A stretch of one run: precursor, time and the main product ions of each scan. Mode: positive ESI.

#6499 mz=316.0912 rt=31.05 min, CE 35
mz|abundance
306.827|228
301.193|130
298.074|329
297.280|999
292.709|105
288.235|302
283.343|158
279.015|333
275.031|99
273.140|310
271.846|259
270.202|110
269.250|90
261.087|454
255.209|114
252.018|124
230.807|89
151.129|103

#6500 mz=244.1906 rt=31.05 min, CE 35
mz|abundance
226.139|999

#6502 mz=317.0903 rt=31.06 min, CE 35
mz|abundance
301.048|357
299.070|999
298.165|246
296.006|160
284.274|132
280.708|153
279.259|152
275.715|194
274.322|111
273.054|256
271.061|313
262.909|104
261.108|211
247.040|120
242.949|270
237.940|204
225.002|95
170.143|106

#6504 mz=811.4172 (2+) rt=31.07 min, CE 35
mz|abundance
1222.505|40
1221.601|61
1165.570|97
1164.509|165
1066.533|40
1065.496|85
801.677|45
793.996|54
793.151|71
788.592|120
787.879|97
737.485|200
736.579|999
727.742|53
722.594|122
681.042|90
680.086|450
666.102|138

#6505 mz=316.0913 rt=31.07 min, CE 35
mz|abundance
300.186|122
298.151|557
297.211|999
292.768|128
288.065|239
287.036|92
280.707|99
278.954|116
274.970|220
273.046|297
271.991|87
270.105|235
261.063|414
256.317|116
254.167|104
228.816|94
183.188|113
177.146|126

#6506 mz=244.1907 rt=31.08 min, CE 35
mz|abundance
226.178|999

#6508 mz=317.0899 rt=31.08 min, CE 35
mz|abundance
301.301|126
299.206|999
298.354|458
289.258|128
280.267|170
278.886|102
275.972|150
272.973|171
271.145|430
260.992|469
257.124|100
256.321|131
254.932|112
253.190|145
242.937|120
238.005|92
151.076|149
95.102|88

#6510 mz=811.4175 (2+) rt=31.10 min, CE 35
mz|abundance
1222.520|51
1221.566|71
1165.597|127
1164.533|142
1065.504|80
994.446|45
801.712|57
794.182|38
793.259|66
788.521|142
787.871|110
737.455|157
736.573|999
722.598|118
681.002|92
680.082|477
666.545|86
665.745|64

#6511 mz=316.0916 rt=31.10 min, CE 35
mz|abundance
306.818|203
300.998|148
299.718|191
298.104|621
297.145|999
295.230|128
294.179|99
279.175|431
275.003|176
273.281|427
271.280|93
268.880|84
260.916|947
256.097|95
255.006|151
246.034|138
209.110|94
133.151|96

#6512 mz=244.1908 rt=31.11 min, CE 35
mz|abundance
226.173|999

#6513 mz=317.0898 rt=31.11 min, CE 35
mz|abundance
301.982|108
299.233|999
296.086|188
293.134|99
291.806|92
288.995|80
285.331|86
280.874|192
279.049|85
276.922|99
274.337|159
272.904|331
271.056|420
261.882|88
260.937|335
253.076|237
237.894|101
108.088|86

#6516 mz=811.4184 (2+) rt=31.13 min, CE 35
mz|abundance
1222.712|53
1221.582|62
1165.650|99
1164.576|160
1066.548|50
1065.474|54
801.753|48
793.253|69
788.775|53
788.035|142
737.479|224
736.615|999
728.026|42
723.172|80
722.380|86
681.034|110
680.107|476
666.094|151

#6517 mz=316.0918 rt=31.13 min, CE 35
mz|abundance
307.202|74
301.140|102
300.079|89
298.137|780
297.132|999
293.018|278
289.357|154
288.027|205
280.133|117
279.120|203
275.109|268
274.281|146
273.206|98
272.026|80
269.185|105
260.941|902
237.075|130
132.102|104

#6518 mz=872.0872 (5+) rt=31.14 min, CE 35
mz|abundance
1152.648|42
1069.051|999
1039.500|31
966.117|40
802.009|161
577.404|46
576.720|72
520.387|49

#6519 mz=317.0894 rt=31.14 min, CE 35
mz|abundance
302.897|154
299.266|999
298.222|735
293.876|180
281.264|136
277.028|120
274.326|239
273.033|216
271.199|381
261.936|178
260.975|472
256.242|101
253.044|139
242.969|150
241.771|130
238.051|148
191.054|172
166.892|110

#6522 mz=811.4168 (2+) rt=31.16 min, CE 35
mz|abundance
1222.712|63
1221.585|72
1165.643|115
1164.571|167
1065.385|67
994.517|47
801.722|80
794.037|55
793.204|105
788.597|121
787.876|114
737.497|220
736.609|999
723.172|94
722.345|59
680.992|93
680.086|567
666.052|156

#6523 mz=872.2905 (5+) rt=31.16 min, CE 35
mz|abundance
1152.500|37
1106.750|68
1070.663|38
1068.996|999
1068.348|70
1039.563|40
966.300|31
926.450|31
801.956|154
577.071|122
562.961|31
520.364|49

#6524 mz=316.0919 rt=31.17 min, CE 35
mz|abundance
300.821|247
298.174|470
297.363|999
279.128|110
274.801|184
273.040|219
270.182|103
261.096|533
259.142|68
253.917|95
247.285|92
221.804|235
218.202|67
216.951|195
191.214|63
177.118|250
145.086|62
135.151|94

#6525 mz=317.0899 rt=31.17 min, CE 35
mz|abundance
302.121|158
300.962|332
299.273|999
295.280|414
287.209|165
282.006|130
281.075|114
280.347|131
276.918|104
275.119|125
272.998|479
270.974|379
261.858|110
261.135|711
255.821|119
253.308|156
242.973|331
207.240|166

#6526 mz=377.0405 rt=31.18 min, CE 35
mz|abundance
308.981|999
307.984|370

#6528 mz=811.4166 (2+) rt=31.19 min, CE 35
mz|abundance
1222.611|78
1221.577|89
1165.525|150
1164.477|220
1066.535|84
1065.554|90
994.599|74
801.817|89
794.131|67
793.249|73
788.625|191
787.922|162
737.030|999
736.291|679
722.670|196
680.547|461
679.791|384
666.083|183

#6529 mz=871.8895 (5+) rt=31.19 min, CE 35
mz|abundance
1152.568|32
1106.685|52
1070.463|37
1069.068|999
1068.398|109
1039.547|36
966.173|37
801.922|144
576.915|127
520.370|46

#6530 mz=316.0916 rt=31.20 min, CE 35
mz|abundance
312.686|175
307.847|231
299.975|136
298.233|833
297.202|999
288.943|282
288.151|393
287.240|208
279.168|195
274.913|852
272.074|192
270.734|206
269.737|304
260.935|741
259.071|144
258.088|198
205.898|147
135.079|158

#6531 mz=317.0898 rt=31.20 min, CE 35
mz|abundance
308.208|84
300.892|96
299.226|999
294.172|74
289.277|185
288.230|388
287.279|107
277.038|75
276.022|155
274.085|167
273.078|331
271.062|354
261.002|481
257.053|90
253.181|148
204.898|69
176.168|73
151.160|67

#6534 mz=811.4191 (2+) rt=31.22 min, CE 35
mz|abundance
1221.603|69
1166.650|39
1165.573|111
1164.578|171
1066.578|43
1065.504|76
801.679|65
793.172|59
788.607|112
787.834|95
737.504|195
736.615|999
728.122|43
722.641|150
680.994|90
680.107|486
666.524|74
665.817|91

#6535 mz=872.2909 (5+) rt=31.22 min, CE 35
mz|abundance
1152.558|31
1106.620|54
1068.929|999
1039.399|36
965.781|40
830.124|38
801.898|161
576.956|101
520.198|43

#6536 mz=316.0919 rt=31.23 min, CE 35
mz|abundance
307.051|179
298.206|692
297.126|999
293.089|245
291.116|164
288.059|137
286.284|137
279.129|330
274.895|450
274.161|191
273.019|835
271.946|191
271.063|122
268.965|216
260.971|889
255.296|165
241.307|127
230.264|207

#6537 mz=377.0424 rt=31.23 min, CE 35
mz|abundance
309.060|999
307.973|314

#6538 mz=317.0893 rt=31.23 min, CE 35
mz|abundance
312.783|115
300.963|131
299.087|999
298.230|480
295.945|116
288.072|75
284.699|116
280.304|123
276.967|127
273.026|71
271.118|167
262.061|135
260.937|446
257.265|58
255.160|58
253.221|314
207.053|66
133.035|73

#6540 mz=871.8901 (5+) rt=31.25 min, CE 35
mz|abundance
1152.639|45
1068.897|999
965.694|42
801.850|114
576.868|91
562.863|37
520.253|40

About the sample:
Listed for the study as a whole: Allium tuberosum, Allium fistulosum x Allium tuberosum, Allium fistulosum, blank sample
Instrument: LTQ-FT (Thermo Fisher Scientific)
This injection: organism: Allium tuberosum; tissue: leaf; cultivar: Kinumidori
Study: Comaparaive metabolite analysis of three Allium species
